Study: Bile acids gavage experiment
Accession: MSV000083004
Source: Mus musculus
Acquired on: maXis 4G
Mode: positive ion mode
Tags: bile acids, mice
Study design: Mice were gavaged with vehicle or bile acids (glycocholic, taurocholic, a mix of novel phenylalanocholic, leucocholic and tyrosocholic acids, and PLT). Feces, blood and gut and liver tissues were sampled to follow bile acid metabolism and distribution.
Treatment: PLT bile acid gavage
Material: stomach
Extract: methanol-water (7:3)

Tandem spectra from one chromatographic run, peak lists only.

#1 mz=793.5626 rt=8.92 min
184.0735(100%), 605.5491(19%), 790.5500(11%), 103.0793(10%), 606.5418(10%), 758.5654(9%), 789.6161(9%), 780.5731(8%), 359.7074(8%), 653.5411(8%), 129.0975(7%), 161.1169(7%), 650.5247(7%), 255.1185(6%)

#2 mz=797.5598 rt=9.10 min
184.0748(100%), 185.0770(25%), 146.9835(16%), 797.5611(10%), 177.1153(7%), 271.1357(6%), 205.1405(6%), 463.3443(5%), 369.1747(5%), 747.4600(4%), 426.2264(4%), 148.9853(4%), 252.1218(4%), 794.5656(4%)

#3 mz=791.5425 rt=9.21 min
184.0757(100%), 185.0745(13%), 605.5438(11%), 164.0114(8%), 146.9852(8%), 86.1030(8%), 791.5439(7%), 184.0451(5%), 341.3023(5%), 747.4801(5%), 651.5516(4%), 650.5197(4%), 604.5339(4%), 649.5210(4%)

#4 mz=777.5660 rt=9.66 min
184.0749(100%), 146.9853(35%), 597.4801(24%), 721.4664(16%), 777.5655(11%), 86.1018(8%), 191.1322(7%), 576.4898(5%), 573.4860(5%), 184.0448(5%), 598.4927(5%), 775.6033(5%), 164.9887(4%), 213.1092(4%)

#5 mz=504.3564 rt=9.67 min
347.1778(100%), 291.1121(44%), 403.2337(23%), 348.1772(20%), 235.0508(19%), 135.0043(11%), 404.2405(10%), 292.1222(9%), 501.3769(8%), 459.2917(7%), 179.0710(6%), 259.1075(6%), 236.0435(6%), 419.2403(6%)

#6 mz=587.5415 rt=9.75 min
587.5481(100%), 520.3568(11%), 135.0040(8%), 171.1171(7%), 314.9960(7%), 193.0759(7%), 305.1125(6%), 173.0412(6%), 300.8893(5%), 109.0318(5%), 279.1192(5%)

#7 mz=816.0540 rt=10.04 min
184.0753(100%), 812.6133(15%), 814.5303(14%), 813.6280(13%), 406.9447(13%), 813.5100(11%), 164.0125(11%), 389.2600(10%), 186.0761(10%), 251.1249(9%), 804.5357(8%), 812.5046(8%), 812.6734(7%), 155.0639(7%)

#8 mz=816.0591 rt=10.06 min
184.0762(100%), 185.0792(19%), 812.6006(12%), 813.6140(11%), 559.5166(9%), 257.1520(7%), 814.5076(7%), 447.3698(6%), 813.4877(6%), 258.2769(6%), 747.5081(6%), 758.5538(6%), 560.5461(6%), 133.0896(5%)

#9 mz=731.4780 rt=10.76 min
184.0749(100%), 226.9469(12%), 415.2581(6%), 155.1092(5%), 268.9703(5%), 393.1151(5%), 174.9946(5%), 728.5555(5%), 455.2144(4%), 251.1303(4%), 504.3612(4%), 456.1167(4%), 196.1187(4%), 256.9682(4%)

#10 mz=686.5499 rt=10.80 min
317.2071(100%), 318.2070(31%), 686.5558(17%), 315.0078(7%), 226.9560(6%), 329.0164(6%), 187.0774(6%), 447.2675(6%), 617.5103(5%), 619.4944(5%), 235.1401(5%), 515.4278(5%), 121.1031(5%), 319.2196(5%)

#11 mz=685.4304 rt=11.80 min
317.2820(100%), 318.2795(37%), 683.7198(25%), 311.2259(19%), 175.0835(18%), 177.1357(17%), 194.1253(16%), 85.1067(16%), 369.2861(15%), 343.0658(14%), 237.2012(14%), 521.3521(14%), 595.4532(14%), 362.3371(14%)

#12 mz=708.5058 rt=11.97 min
607.5840(100%), 551.5007(71%), 663.6618(54%), 495.4207(39%), 608.5851(38%), 664.6570(36%), 552.5071(28%), 496.4183(17%), 665.6674(16%), 639.6836(7%), 609.6016(7%), 497.4319(6%), 663.6034(6%), 197.1491(5%)
